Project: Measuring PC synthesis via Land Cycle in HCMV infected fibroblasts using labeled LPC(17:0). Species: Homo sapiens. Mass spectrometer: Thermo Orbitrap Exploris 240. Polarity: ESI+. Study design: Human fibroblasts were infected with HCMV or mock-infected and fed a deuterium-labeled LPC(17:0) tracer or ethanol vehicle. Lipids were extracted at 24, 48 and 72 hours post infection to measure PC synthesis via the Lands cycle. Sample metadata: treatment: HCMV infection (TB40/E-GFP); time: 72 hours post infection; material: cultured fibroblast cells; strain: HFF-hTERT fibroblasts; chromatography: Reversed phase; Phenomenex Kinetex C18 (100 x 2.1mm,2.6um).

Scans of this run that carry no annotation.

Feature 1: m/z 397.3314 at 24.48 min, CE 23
<peaks>
    397.3312 : 999
    285.0570 : 354
    265.0303 : 487
    137.1041 : 388
    86.9745 : 384
</peaks>

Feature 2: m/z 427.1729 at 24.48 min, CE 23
<peaks>
    427.1710 : 999
    256.2227 : 177
    189.0128 : 203
    109.9694 : 172
    81.8950 : 158
</peaks>

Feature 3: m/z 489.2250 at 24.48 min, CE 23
<peaks>
    489.2245 : 999
    409.1195 : 69
    367.4036 : 73
    117.8392 : 69
</peaks>

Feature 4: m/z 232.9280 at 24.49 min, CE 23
<peaks>
    214.9172 : 999
    182.2301 : 898
    179.9053 : 927
    77.0665 : 849
    62.0468 : 839
</peaks>

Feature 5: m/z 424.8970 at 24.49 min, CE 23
<peaks>
    301.8805 : 948
    106.0271 : 918
    91.0474 : 986
    71.0629 : 999
</peaks>

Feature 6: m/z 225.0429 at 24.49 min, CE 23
<peaks>
    225.0428 : 999
    150.9321 : 496
    107.0802 : 400
    64.9672 : 434
</peaks>

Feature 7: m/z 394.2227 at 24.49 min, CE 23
<peaks>
    305.8593 : 898
    242.1594 : 999
    184.7829 : 995
    68.0263 : 851
</peaks>

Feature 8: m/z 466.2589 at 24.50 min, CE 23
<peaks>
    343.8537 : 881
    330.7762 : 973
    303.2646 : 840
    287.9415 : 999
    163.8545 : 884
    79.9394 : 898
</peaks>

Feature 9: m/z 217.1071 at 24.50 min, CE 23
<peaks>
    217.1083 : 999
    203.9802 : 174
    155.0702 : 268
    138.1502 : 158
    137.8883 : 163
    81.0772 : 146
    55.8957 : 185
    53.0557 : 150
</peaks>

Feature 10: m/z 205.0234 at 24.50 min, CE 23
<peaks>
    205.0229 : 999
    184.0839 : 108
    88.9780 : 179
</peaks>

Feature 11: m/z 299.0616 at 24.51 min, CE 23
<peaks>
    299.0612 : 904
    257.8092 : 463
    225.1266 : 794
    218.8962 : 474
    202.0656 : 999
    74.9187 : 491
</peaks>

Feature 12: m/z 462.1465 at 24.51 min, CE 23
<peaks>
    306.8484 : 999
    176.5181 : 836
    163.8054 : 876
    149.2032 : 850
    143.7903 : 853
    53.6045 : 812
    50.2898 : 937
</peaks>

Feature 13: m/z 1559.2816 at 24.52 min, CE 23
<peaks>
    1441.9180 : 841
    1232.8536 : 705
    1216.1750 : 999
    393.6981 : 747
    259.7158 : 693
</peaks>

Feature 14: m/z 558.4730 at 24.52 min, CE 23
<peaks>
    477.9726 : 934
    428.4581 : 952
    408.8958 : 953
    290.1547 : 940
    178.0954 : 999
    173.9602 : 899
    63.9349 : 904
</peaks>

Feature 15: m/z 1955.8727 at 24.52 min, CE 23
<peaks>
    704.7905 : 938
    619.9569 : 876
    497.5025 : 999
    353.3669 : 852
    348.2209 : 895
    281.4486 : 881
    270.0023 : 868
    253.7043 : 899
    150.5926 : 983
</peaks>

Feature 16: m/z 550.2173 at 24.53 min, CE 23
<peaks>
    548.4579 : 999
    192.9824 : 895
    76.6393 : 693
    73.6420 : 927
</peaks>

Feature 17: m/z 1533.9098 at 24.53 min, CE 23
<peaks>
    1201.5065 : 999
    746.4001 : 734
    422.1140 : 776
    273.0350 : 724
    261.6216 : 894
    185.3363 : 884
    180.7654 : 779
    164.1683 : 738
</peaks>

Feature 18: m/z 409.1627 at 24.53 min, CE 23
<peaks>
    409.1624 : 999
    218.3091 : 325
    135.2511 : 320
    131.0239 : 260
    103.4925 : 274
    96.4731 : 312
    89.3036 : 255
    70.5233 : 288
    56.8373 : 237
    55.5037 : 245
    51.2968 : 247
</peaks>

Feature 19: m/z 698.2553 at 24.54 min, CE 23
<peaks>
    608.7401 : 157
    418.8887 : 184
    369.1220 : 378
    295.1028 : 303
    264.9752 : 181
    239.0950 : 561
    234.9222 : 158
    203.0851 : 999
    160.0804 : 162
    125.9398 : 205
    124.8534 : 180
    85.1032 : 164
</peaks>

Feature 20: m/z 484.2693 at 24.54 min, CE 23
<peaks>
    376.8495 : 884
    362.1046 : 923
    276.0224 : 999
    92.9661 : 910
</peaks>

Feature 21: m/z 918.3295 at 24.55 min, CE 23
<peaks>
    725.7285 : 662
    492.2637 : 629
    202.0886 : 999
    177.0190 : 536
    153.0297 : 650
    127.9448 : 625
    107.9670 : 601
    98.0058 : 629
</peaks>

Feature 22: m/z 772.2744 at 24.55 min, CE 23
<peaks>
    653.0618 : 756
    454.2308 : 877
    295.1010 : 999
    86.8785 : 867
</peaks>

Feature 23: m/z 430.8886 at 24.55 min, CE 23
<peaks>
    395.9999 : 601
    361.0283 : 999
    343.0156 : 715
    214.2688 : 575
    182.2049 : 548
    127.9675 : 509
    102.9906 : 580
    99.0329 : 560
</peaks>

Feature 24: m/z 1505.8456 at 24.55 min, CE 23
<peaks>
    1479.5377 : 882
    1293.1971 : 999
    468.6560 : 785
    432.5739 : 905
    420.8448 : 856
    374.5233 : 792
    218.3334 : 751
    214.9544 : 802
</peaks>

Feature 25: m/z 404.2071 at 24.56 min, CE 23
<peaks>
    202.0888 : 999
    202.0658 : 784
    179.2496 : 604
    154.1629 : 615
    96.1763 : 500
    95.2800 : 535
    78.4747 : 572
    61.6746 : 555
    61.3887 : 521
    58.5028 : 618
    57.6839 : 633
    54.6062 : 562
    50.8254 : 493
    50.7905 : 559
</peaks>

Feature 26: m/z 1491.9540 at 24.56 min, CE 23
<peaks>
    717.1597 : 777
    629.8764 : 999
    540.3208 : 806
    391.0610 : 868
    186.7951 : 841
</peaks>

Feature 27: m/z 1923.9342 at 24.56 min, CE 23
<peaks>
    1747.8689 : 999
    846.3135 : 870
    760.1011 : 792
    287.4470 : 873
</peaks>

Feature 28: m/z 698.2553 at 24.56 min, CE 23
<peaks>
    511.3774 : 868
    455.8086 : 959
    166.0856 : 973
    162.9156 : 777
    132.8787 : 977
    99.0932 : 999
    79.0412 : 962
</peaks>

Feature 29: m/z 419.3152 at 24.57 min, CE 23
<peaks>
    360.1942 : 959
    148.5600 : 934
    104.7107 : 971
    88.7287 : 818
    84.7684 : 843
    84.1812 : 793
    58.2095 : 999
    55.6126 : 920
    53.0007 : 862
</peaks>

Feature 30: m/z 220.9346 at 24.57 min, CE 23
<peaks>
    172.8655 : 151
    90.9767 : 999
    53.0506 : 172
</peaks>

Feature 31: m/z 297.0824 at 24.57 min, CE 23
<peaks>
    275.9482 : 933
    154.9540 : 896
    126.9945 : 729
    88.9782 : 999
</peaks>

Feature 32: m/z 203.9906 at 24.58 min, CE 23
<peaks>
    203.9909 : 999
    151.1904 : 160
    51.0391 : 137
</peaks>

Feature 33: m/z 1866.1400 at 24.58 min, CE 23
<peaks>
    1144.9243 : 825
    1079.0807 : 857
    908.0500 : 830
    907.6054 : 886
    697.5073 : 999
    692.0685 : 851
    626.4785 : 847
    465.2091 : 844
    374.2318 : 798
    335.0837 : 886
    281.7682 : 905
    249.2434 : 906
    188.1533 : 872
    184.5554 : 815
</peaks>

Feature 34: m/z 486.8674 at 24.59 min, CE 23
<peaks>
    240.3756 : 836
    215.0113 : 944
    210.6783 : 831
    206.2890 : 784
    143.4734 : 999
    133.2308 : 809
    132.5370 : 811
    112.1482 : 755
    109.8504 : 854
    78.7752 : 807
    73.2363 : 806
    72.2220 : 753
    71.7553 : 955
</peaks>

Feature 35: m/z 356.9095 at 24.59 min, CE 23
<peaks>
    316.3340 : 988
    252.0430 : 860
    222.0540 : 999
</peaks>

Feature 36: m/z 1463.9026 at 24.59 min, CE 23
<peaks>
    764.1647 : 999
    746.2012 : 942
    555.2908 : 910
    480.9792 : 870
    232.1365 : 862
    197.8352 : 816
</peaks>

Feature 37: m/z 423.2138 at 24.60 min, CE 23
<peaks>
    423.2137 : 999
    241.0778 : 66
    222.9227 : 77
    199.1048 : 66
    192.8960 : 66
</peaks>

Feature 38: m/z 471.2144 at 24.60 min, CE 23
<peaks>
    471.2140 : 999
    381.6379 : 203
    230.7436 : 185
    178.5843 : 165
    171.2482 : 179
    152.8601 : 220
    88.1442 : 192
    83.7976 : 160
    75.1161 : 178
    68.8024 : 176
    65.6748 : 232
    63.1534 : 211
    54.2237 : 177
</peaks>

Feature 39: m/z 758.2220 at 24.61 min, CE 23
<peaks>
    503.1073 : 525
    429.0887 : 545
    415.0370 : 488
    359.0282 : 348
    355.0699 : 372
    341.0177 : 75
    299.0615 : 999
    295.1042 : 78
    281.0513 : 283
    239.0953 : 192
    225.0432 : 113
    221.0846 : 207
    167.0558 : 115
    149.0449 : 72
</peaks>

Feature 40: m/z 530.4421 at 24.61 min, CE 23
<peaks>
    280.9695 : 962
    177.8192 : 944
    92.9676 : 999
    64.9021 : 965
</peaks>

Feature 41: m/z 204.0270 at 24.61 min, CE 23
<peaks>
    204.0273 : 999
    116.0016 : 147
    54.0754 : 156
    47.0710 : 164
</peaks>

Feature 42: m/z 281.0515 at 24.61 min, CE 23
<peaks>
    281.0514 : 999
    220.9691 : 528
    140.8394 : 470
    99.0854 : 493
</peaks>

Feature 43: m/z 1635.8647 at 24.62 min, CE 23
<peaks>
    1152.4659 : 872
    1152.2933 : 999
    874.8183 : 873
    798.4851 : 886
    642.0480 : 978
    352.1295 : 895
    173.7796 : 864
</peaks>

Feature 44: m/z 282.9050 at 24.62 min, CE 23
<peaks>
    261.8373 : 937
    217.1658 : 999
    155.9534 : 948
    70.0933 : 952
</peaks>

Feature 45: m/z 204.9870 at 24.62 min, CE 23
<peaks>
    204.9870 : 999
    88.9782 : 156
</peaks>

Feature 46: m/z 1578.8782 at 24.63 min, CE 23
<peaks>
    999.1552 : 999
    992.7797 : 955
    360.0489 : 937
    253.8932 : 798
</peaks>

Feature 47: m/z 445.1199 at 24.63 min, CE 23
<peaks>
    359.0298 : 999
    333.8134 : 518
    223.0006 : 490
    181.8009 : 540
    177.1777 : 535
    79.8806 : 503
</peaks>

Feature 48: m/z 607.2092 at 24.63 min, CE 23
<peaks>
    425.4803 : 873
    353.4198 : 820
    201.0705 : 999
    144.1342 : 902
    90.9764 : 855
</peaks>

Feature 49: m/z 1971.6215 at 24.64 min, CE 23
<peaks>
    1748.7026 : 196
    1559.2832 : 217
    1347.5088 : 217
    1039.1492 : 253
    383.0062 : 176
    288.5095 : 201
    281.4359 : 218
    227.2144 : 219
    203.0851 : 999
</peaks>

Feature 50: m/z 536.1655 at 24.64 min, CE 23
<peaks>
    517.2208 : 240
    503.1084 : 261
    463.0197 : 260
    430.4029 : 221
    415.0362 : 460
    341.1438 : 236
    299.0620 : 999
    281.0510 : 413
    176.0219 : 220
    100.9477 : 263
    89.1102 : 232
    66.9258 : 247
</peaks>

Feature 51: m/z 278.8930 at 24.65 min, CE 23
<peaks>
    266.1609 : 776
    181.8928 : 999
    94.1083 : 839
    90.0889 : 901
    79.8847 : 907
    71.0054 : 841
</peaks>

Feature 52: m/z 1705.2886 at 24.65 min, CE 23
<peaks>
    916.0658 : 973
    590.3948 : 999
    444.3824 : 964
    268.0108 : 887
    194.6089 : 912
    160.8384 : 841
    153.5603 : 877
</peaks>

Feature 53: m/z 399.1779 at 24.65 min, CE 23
<peaks>
    399.1778 : 999
    224.7851 : 24
    83.0658 : 28
    59.0244 : 23
</peaks>

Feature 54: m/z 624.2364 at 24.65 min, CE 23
<peaks>
    492.6638 : 854
    303.9779 : 999
    289.6333 : 984
    260.3963 : 936
    150.0966 : 950
    110.4233 : 938
    70.2164 : 909
</peaks>

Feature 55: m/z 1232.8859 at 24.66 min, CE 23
<peaks>
    1098.2711 : 978
    808.7708 : 999
    689.6459 : 819
    577.5678 : 991
    533.4886 : 848
    526.0521 : 936
    301.8751 : 887
</peaks>

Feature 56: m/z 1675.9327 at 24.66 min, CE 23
<peaks>
    910.5314 : 878
    617.6412 : 951
    614.9560 : 847
    546.7675 : 967
    298.3820 : 999
    212.7253 : 981
    209.4343 : 959
    161.9828 : 838
    150.6629 : 962
</peaks>

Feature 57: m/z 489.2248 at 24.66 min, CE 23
<peaks>
    489.2243 : 999
    433.2537 : 80
    387.8397 : 78
    298.9548 : 75
    203.1299 : 76
    153.9926 : 74
    79.0867 : 77
    56.0379 : 79
    54.9979 : 80
</peaks>

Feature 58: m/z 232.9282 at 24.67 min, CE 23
<peaks>
    214.9178 : 999
    188.5683 : 802
    123.2194 : 820
    122.2350 : 707
    109.7953 : 885
    88.4493 : 742
    83.4675 : 762
    60.7358 : 882
    60.2365 : 701
</peaks>

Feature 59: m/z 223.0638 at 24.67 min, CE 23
<peaks>
    223.0640 : 999
    175.0862 : 187
    138.9334 : 165
</peaks>

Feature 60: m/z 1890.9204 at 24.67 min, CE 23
<peaks>
    1722.7266 : 999
    1559.9686 : 831
    1516.2761 : 919
    1367.7012 : 891
    1254.8975 : 865
    1133.7046 : 808
    909.7697 : 868
    702.4045 : 783
    521.7875 : 743
    376.6395 : 756
    359.2223 : 730
    327.8925 : 825
    185.3441 : 752
    182.3861 : 789
</peaks>
